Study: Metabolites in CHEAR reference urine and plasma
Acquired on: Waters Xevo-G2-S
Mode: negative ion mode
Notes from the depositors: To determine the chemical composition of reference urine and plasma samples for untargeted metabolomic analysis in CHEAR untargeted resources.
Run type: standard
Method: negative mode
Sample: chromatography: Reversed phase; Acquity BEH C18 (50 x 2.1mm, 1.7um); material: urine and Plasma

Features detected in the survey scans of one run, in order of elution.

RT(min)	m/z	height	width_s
2.65	519.025	2.8e3	19
2.65	316.983	2.7e3	6
2.65	689.003	2.6e3	10
2.65	294.979	2.5e3	10
2.65	447.017	2.3e3	7
2.65	689.039	2.3e3	22
2.65	867.039	2.2e3	9
2.65	630.996	2.1e3	7
2.65	463.033	1.9e3	8
2.66	531.005	3.6e3	9
2.66	643.006	3.4e3	9
2.66	633.009	3.3e3	13
2.66	291.014	3.1e3	11
2.66	579.033	3.1e3	17
2.66	282.999	3.0e3	16
2.66	691.034	2.9e3	9
2.66	247.010	2.7e3	9
2.66	771.018	2.7e3	8
2.66	747.019	2.7e3	12
2.66	501.017	2.6e3	6
2.66	216.991	2.6e3	33
2.66	188.997	2.5e3	9
2.66	298.982	2.2e3	10
2.66	499.000	2.1e3	10
2.66	603.043	2.0e3	10
2.66	815.005	1.7e3	6
2.68	250.990	3.4e3	13
2.68	412.987	3.3e3	9
2.68	276.985	3.2e3	25
2.68	577.027	3.2e3	12
2.68	382.991	3.1e3	11
2.68	189.000	3.1e3	7
2.68	436.998	3.0e3	8
2.68	214.997	3.0e3	8
2.68	721.024	2.9e3	11
2.68	681.015	2.8e3	9
2.68	599.020	2.7e3	7
2.68	171.958	2.7e3	19
2.68	597.010	2.7e3	11
2.68	456.983	2.3e3	13
